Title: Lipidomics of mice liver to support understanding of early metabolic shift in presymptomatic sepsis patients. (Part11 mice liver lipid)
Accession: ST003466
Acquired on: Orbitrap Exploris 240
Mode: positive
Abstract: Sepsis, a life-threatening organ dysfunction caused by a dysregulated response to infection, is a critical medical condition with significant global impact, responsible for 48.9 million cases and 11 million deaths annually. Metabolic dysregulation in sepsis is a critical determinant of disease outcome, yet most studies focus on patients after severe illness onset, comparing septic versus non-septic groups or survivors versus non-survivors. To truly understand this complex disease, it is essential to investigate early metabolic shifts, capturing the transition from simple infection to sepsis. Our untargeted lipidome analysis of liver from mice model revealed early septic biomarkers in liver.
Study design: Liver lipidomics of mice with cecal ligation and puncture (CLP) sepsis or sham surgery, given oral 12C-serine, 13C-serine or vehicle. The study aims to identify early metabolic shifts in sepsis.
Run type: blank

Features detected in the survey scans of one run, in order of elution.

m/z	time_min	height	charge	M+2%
251.047	14.91	5.9e4	-	-
413.266	14.91	5.5e4	-	-
473.377	14.91	5.3e4	-	-
811.104	14.92	2.1e5	-	-
356.909	14.92	1.8e5	-	-
644.494	14.92	1.2e5	-	-
803.588	14.92	1.1e5	-	-
798.930	14.92	9.1e4	-	-
876.531	14.92	8.4e4	-	-
529.414	14.92	7.3e4	-	-
587.868	14.92	7.2e4	-	-
227.452	14.92	7.1e4	-	-
300.202	14.92	7.1e4	-	-
674.504	14.92	6.3e4	-	-
541.451	14.92	5.8e4	-	-
745.547	14.93	1.9e5	-	-
704.516	14.93	1.7e5	-	-
720.874	14.93	1.4e5	-	-
305.912	14.93	1.2e5	-	-
955.705	14.93	1.1e5	2	-
666.001	14.93	1.1e5	-	-
740.676	14.93	9.7e4	-	-
796.580	14.93	9.6e4	-	-
837.291	14.93	9.1e4	-	-
704.212	14.93	7.5e4	-	-
848.627	14.93	7.5e4	-	-
585.443	14.93	7.2e4	-	-
703.507	14.93	6.4e4	-	-
836.957	14.95	1.7e5	-	-
840.123	14.95	1.6e5	-	-
1420.168	14.95	1.6e5	1	-
724.536	14.95	1.5e5	-	-
543.340	14.95	1.2e5	-	-
926.685	14.95	1.2e5	-	-
701.860	14.95	1.1e5	-	-
741.680	14.95	9.5e4	-	-
722.623	14.95	9.5e4	-	-
876.641	14.95	8.8e4	-	-
893.545	14.95	7.9e4	-	-
752.886	14.95	7.6e4	-	-
672.491	14.95	7.2e4	-	-
628.463	14.95	7.2e4	-	-
555.176	14.95	6.5e4	-	-
513.419	14.95	6.3e4	-	-
560.871	14.95	6.0e4	-	-
818.276	14.96	1.2e5	-	-
549.416	14.96	1.1e5	-	-
769.564	14.96	1.1e5	-	-
795.581	14.96	1.0e5	-	-
631.393	14.96	8.8e4	-	-
775.566	14.96	8.1e4	-	-
712.681	14.96	7.9e4	-	-
661.495	14.96	7.3e4	-	-
600.556	14.96	7.2e4	-	-
607.959	14.96	6.8e4	-	-
656.494	14.96	6.3e4	-	-
898.666	14.96	6.2e4	-	-
782.579	14.97	1.3e5	-	-
394.353	14.97	1.2e5	-	-
856.640	14.97	1.1e5	-	-
682.514	14.97	1.0e5	-	-
573.359	14.97	8.2e4	-	-
565.855	14.97	7.5e4	-	-
663.167	14.97	7.2e4	-	-
595.372	14.97	7.2e4	-	-
950.800	14.97	6.9e4	-	-
605.488	14.97	6.3e4	-	-
749.548	14.98	1.3e5	-	-
701.192	14.98	1.1e5	-	-
612.374	14.98	8.2e4	-	-
717.441	14.99	7.3e4	-	-
436.400	14.99	5.7e4	-	-
774.565	15.00	1.4e5	-	-
607.459	15.00	1.1e5	-	-
721.207	15.00	9.6e4	-	-
621.485	15.00	8.0e4	-	-
520.395	15.00	5.8e4	-	-
371.163	15.00	5.2e4	-	-
499.314	15.01	1.3e5	2	-
662.832	15.01	1.2e5	-	-
796.580	15.01	9.7e4	-	-
799.586	15.01	7.6e4	-	-
914.749	15.01	7.0e4	-	-
983.716	15.01	6.4e4	-	-
557.348	15.02	8.3e4	-	-
719.289	15.02	7.5e4	-	-
731.036	15.02	6.9e4	-	-
557.445	15.02	6.6e4	-	-
812.699	15.02	6.1e4	-	-
402.902	15.02	5.5e4	-	-
985.727	15.03	7.8e4	-	-
535.335	15.03	6.8e4	-	-
721.688	15.03	6.1e4	-	-
608.385	15.03	5.9e4	-	-
521.829	15.04	7.2e4	-	-
624.138	15.04	6.5e4	-	-
550.843	15.04	5.7e4	-	-
403.353	15.04	5.6e4	-	-
287.200	15.04	5.5e4	-	-
587.868	15.05	7.6e4	-	-
579.362	15.05	7.1e4	-	-
630.194	15.05	5.5e4	-	-
842.614	15.05	5.3e4	-	-
1339.409	15.05	5.0e4	-	-
609.380	15.07	1.0e5	-	-
1336.411	15.07	8.7e4	1	82
642.603	15.07	7.4e4	-	-
699.675	15.07	6.5e4	-	-
733.801	15.07	6.3e4	-	-
294.878	15.07	5.3e4	-	-
736.041	15.08	6.5e4	-	-
652.662	15.08	5.9e4	-	-
659.481	15.08	5.6e4	-	-
549.918	15.08	5.2e4	-	-
920.310	15.09	1.6e5	1	63
734.051	15.09	5.5e4	-	-
597.223	15.09	5.2e4	-	-
700.520	15.09	4.9e4	-	-
756.554	15.09	4.8e4	-	-
604.790	15.10	8.3e4	-	-
777.575	15.10	8.1e4	-	-
837.291	15.10	6.9e4	-	-
553.408	15.10	5.7e4	-	-
704.213	15.10	5.4e4	-	-
424.897	15.11	1.5e5	-	-
696.686	15.11	9.1e4	-	-
239.008	15.11	8.7e4	-	-
788.578	15.11	8.7e4	-	-
513.322	15.11	7.6e4	-	-
996.604	15.11	7.5e4	-	-
477.302	15.11	6.3e4	-	-
413.266	15.11	6.1e4	-	-
718.673	15.11	6.0e4	-	-
738.043	15.11	4.8e4	-	-
811.600	15.12	1.2e5	-	-
818.597	15.12	9.3e4	-	-
798.922	15.12	7.7e4	-	-
603.452	15.12	7.5e4	-	-
728.534	15.12	7.3e4	-	-
619.528	15.12	6.1e4	-	-
623.803	15.12	6.0e4	-	-
1101.813	15.12	5.7e4	-	-
576.536	15.12	5.6e4	-	-
741.679	15.12	5.3e4	-	-
820.602	15.12	5.2e4	-	-
211.144	15.12	5.2e4	-	-
701.803	15.12	5.1e4	-	-
840.624	15.13	1.1e5	-	-
571.461	15.13	9.5e4	-	-
746.046	15.13	8.5e4	-	-
682.513	15.13	7.6e4	-	-
848.625	15.13	7.3e4	-	-
688.520	15.13	7.1e4	-	-
760.550	15.13	7.0e4	-	-
837.619	15.13	6.4e4	-	-
799.590	15.13	6.1e4	-	-
214.918	15.13	5.6e4	-	-
291.253	15.13	4.8e4	-	-
427.267	15.13	4.7e4	-	-
894.999	15.14	8.5e4	-	-
1014.251	15.14	8.3e4	-	-
774.899	15.14	6.8e4	-	-
726.698	15.14	5.9e4	-	-
610.623	15.14	5.5e4	-	-
565.603	15.14	5.4e4	-	-
589.517	15.14	5.0e4	-	-
933.693	15.15	7.0e4	-	-
584.438	15.15	6.7e4	-	-
808.591	15.15	6.6e4	-	-
631.393	15.15	4.9e4	-	-
1096.323	15.16	1.3e5	1	-
701.860	15.16	1.0e5	-	-
1095.322	15.16	8.9e4	-	-
817.942	15.16	8.1e4	-	-
1101.315	15.16	6.4e4	-	-
745.261	15.16	6.1e4	-	-
978.760	15.16	5.7e4	-	-
595.372	15.16	5.6e4	-	-
550.843	15.16	5.4e4	-	-
491.811	15.16	5.4e4	-	-
534.284	15.16	4.7e4	-	-
663.167	15.16	4.6e4	-	-
760.463	15.18	1.9e5	-	-
1110.360	15.18	1.5e5	-	-
662.497	15.18	1.1e5	-	-
609.881	15.18	7.4e4	-	-
847.618	15.18	7.0e4	-	-
529.413	15.18	5.5e4	-	-
710.519	15.19	9.1e4	-	-
1420.167	15.19	6.8e4	-	-
529.332	15.19	6.0e4	-	-
261.131	15.19	5.2e4	-	-
658.477	15.20	6.2e4	-	-
584.358	15.20	5.8e4	-	-
920.557	15.20	5.2e4	-	-
936.822	15.21	1.5e5	1	-
910.663	15.21	1.1e5	-	-
992.885	15.21	9.4e4	1	-
380.337	15.21	6.7e4	-	-
653.407	15.21	6.7e4	-	-
327.008	15.21	5.9e4	-	-
941.778	15.22	1.6e5	1	-
914.347	15.22	7.6e4	3	-
553.408	15.22	6.9e4	-	-
469.296	15.22	6.6e4	-	-
996.604	15.22	6.3e4	-	-
222.112	15.22	6.1e4	-	-
413.266	15.22	5.8e4	-	-
756.554	15.22	5.8e4	-	-
908.791	15.23	8.2e4	1	-
985.729	15.23	6.3e4	-	-
672.526	15.23	5.9e4	-	-
579.362	15.23	5.8e4	-	-
555.176	15.23	5.4e4	-	-
635.501	15.23	5.4e4	-	-
491.309	15.24	8.1e4	-	-
834.616	15.24	8.0e4	-	-
682.513	15.24	7.6e4	-	-
894.662	15.24	6.8e4	-	-
927.688	15.24	6.5e4	-	-
535.335	15.25	8.4e4	2	-
803.589	15.25	8.0e4	-	-
673.494	15.25	6.8e4	-	-
565.567	15.25	6.3e4	-	-
734.528	15.25	6.0e4	-	-
746.043	15.25	5.9e4	-	-
869.649	15.25	5.8e4	-	-
958.756	15.25	5.6e4	-	-
446.120	15.25	4.7e4	-	-
906.849	15.26	1.7e5	1	36
772.566	15.26	7.5e4	-	-
469.393	15.26	6.2e4	-	-
699.516	15.26	6.0e4	-	-
604.456	15.26	5.7e4	-	-
828.604	15.26	5.6e4	-	-
1411.429	15.28	7.4e4	1	-
913.747	15.28	6.2e4	-	-
964.853	15.28	5.7e4	-	-
830.420	15.29	2.1e5	1	-
814.447	15.29	6.8e4	-	-
741.547	15.29	5.7e4	-	-
541.451	15.29	5.1e4	-	-
675.508	15.29	4.7e4	-	-
768.708	15.31	1.1e5	1	-
659.480	15.31	4.9e4	-	-
329.005	15.31	4.8e4	-	-
1042.767	15.32	5.5e4	2	-
717.600	15.33	1.6e5	1	-
301.142	15.33	8.3e4	-	-
793.576	15.33	5.8e4	-	-
733.575	15.34	6.1e4	-	-
777.072	15.34	5.9e4	-	-
740.713	15.34	5.8e4	-	-
785.579	15.34	5.0e4	-	-
849.627	15.35	5.5e4	-	-
682.515	15.36	6.0e4	-	-
585.443	15.36	5.5e4	-	-
754.691	15.36	4.8e4	-	-
795.582	15.37	6.7e4	-	-
994.330	15.38	1.2e5	1	94
687.507	15.38	8.0e4	-	-
782.581	15.38	7.3e4	-	-
788.578	15.38	5.7e4	-	-
909.556	15.41	5.1e4	-	-
610.624	15.41	5.0e4	-	-
273.167	15.41	4.8e4	-	-
1184.378	15.42	1.5e5	1	105
743.545	15.42	7.0e4	-	-
863.637	15.42	6.4e4	-	-
832.608	15.42	6.1e4	-	-
447.346	15.42	5.6e4	-	-
879.253	15.42	5.5e4	-	-
934.029	15.42	5.1e4	-	-
1169.342	15.43	9.8e4	1	-
617.549	15.43	7.0e4	-	-
649.517	15.43	7.0e4	-	-
624.138	15.43	6.0e4	-	-
628.587	15.43	5.9e4	-	-
842.707	15.43	5.4e4	-	-
840.624	15.44	7.2e4	-	-
357.147	15.44	5.5e4	-	-
895.000	15.44	5.5e4	-	-
211.144	15.44	5.0e4	-	-
633.520	15.44	4.9e4	-	-
991.736	15.45	8.0e4	-	-
687.507	15.45	7.1e4	-	-
847.664	15.45	6.8e4	-	-
643.819	15.45	4.8e4	-	-
585.109	15.45	4.7e4	-	-
762.560	15.46	7.0e4	-	-
786.910	15.46	7.0e4	-	-
796.084	15.47	6.5e4	-	-
726.661	15.47	4.8e4	-	-
680.692	15.48	7.2e4	-	-
985.729	15.48	5.8e4	-	-
864.638	15.48	5.7e4	-	-
241.204	15.48	4.9e4	-	-
529.332	15.50	5.3e4	-	-
702.674	15.50	5.1e4	-	-
765.573	15.51	6.8e4	-	-
953.041	15.51	5.8e4	-	-
830.608	15.51	5.3e4	-	-
724.717	15.52	9.4e4	1	-
1013.749	15.52	7.9e4	1	-
818.595	15.52	6.5e4	-	-
798.924	15.52	6.3e4	-	-
956.705	15.52	5.6e4	-	-
876.638	15.52	5.2e4	-	-
387.214	15.53	6.3e4	-	-
597.224	15.53	4.6e4	-	-
835.614	15.54	6.7e4	-	-
705.519	15.54	5.1e4	-	-
848.625	15.54	5.0e4	-	-
630.193	15.54	4.9e4	-	-
754.552	15.54	4.9e4	-	-
878.648	15.55	5.6e4	-	-
741.549	15.55	5.5e4	-	-
834.614	15.55	5.0e4	-	-
659.480	15.55	4.9e4	-	-
776.573	15.56	8.4e4	-	-
673.493	15.56	5.1e4	-	-
965.714	15.56	4.8e4	-	-
917.264	15.57	8.9e4	-	-
760.550	15.57	6.7e4	-	-
740.880	15.57	5.8e4	-	-
775.690	15.57	4.9e4	-	-
665.460	15.57	4.8e4	-	-
391.342	15.57	4.7e4	-	-
916.265	15.58	7.7e4	-	-
856.723	15.58	6.2e4	-	-
803.589	15.58	5.7e4	-	-
746.560	15.58	5.5e4	-	-
745.262	15.59	5.1e4	-	-
568.348	15.59	5.0e4	-	-
294.867	15.59	4.7e4	-	-
934.880	15.61	1.7e5	1	-
818.594	15.61	6.7e4	-	-
836.622	15.61	6.5e4	-	-
861.678	15.61	4.8e4	-	-
728.534	15.62	6.0e4	-	-
875.985	15.62	5.9e4	-	-
441.887	15.62	4.6e4	-	-
1068.348	15.63	9.2e4	-	-
765.062	15.63	6.3e4	-	-
793.581	15.63	5.6e4	1	-
1258.398	15.64	1.4e5	1	108
1069.350	15.64	1.1e5	1	67
704.214	15.64	5.1e4	-	-
500.321	15.64	4.9e4	-	-
1243.361	15.65	1.1e5	1	-
983.714	15.65	6.2e4	-	-
743.211	15.65	5.5e4	3	-
682.514	15.65	4.7e4	-	-
585.443	15.66	6.4e4	-	-
767.064	15.66	5.4e4	-	-
760.056	15.67	7.2e4	-	-
858.452	15.68	5.9e4	-	-
573.360	15.68	5.9e4	-	-
847.618	15.68	5.8e4	-	-
694.708	15.68	5.3e4	-	-
817.277	15.68	5.1e4	-	-
895.334	15.68	4.7e4	-	-
309.227	15.69	4.8e4	-	-
796.741	15.70	1.3e5	1	-
761.606	15.70	9.0e4	-	-
799.587	15.70	7.8e4	-	-
779.578	15.70	7.0e4	-	-
891.666	15.70	6.4e4	-	-
894.664	15.70	5.1e4	-	-
734.528	15.70	5.0e4	-	-
745.628	15.71	1.3e5	1	-
718.530	15.71	7.5e4	-	-
782.723	15.71	6.9e4	-	-
914.677	15.71	6.2e4	-	-
357.147	15.71	5.8e4	-	-
252.951	15.71	4.8e4	-	-
672.526	15.71	4.7e4	-	-
607.959	15.71	4.6e4	-	-
953.274	15.73	1.1e5	2	-
811.604	15.73	7.1e4	-	-
1042.768	15.73	5.3e4	2	-
702.414	15.73	4.9e4	-	-
776.574	15.75	7.5e4	-	-
740.885	15.75	7.2e4	-	-
754.553	15.76	6.5e4	-	-
777.234	15.77	9.4e4	-	-
766.692	15.77	8.1e4	-	-
789.577	15.77	7.4e4	-	-
926.802	15.77	5.6e4	-	-
798.595	15.78	9.4e4	-	-
871.740	15.78	9.4e4	1	-
477.301	15.78	7.4e4	-	-
866.779	15.78	7.1e4	1	-
830.609	15.78	5.4e4	-	-
809.594	15.79	4.9e4	-	-
710.520	15.80	9.5e4	-	-
870.740	15.80	7.8e4	-	-
956.706	15.80	5.1e4	-	-
665.460	15.80	4.7e4	-	-
792.707	15.81	9.1e4	-	-
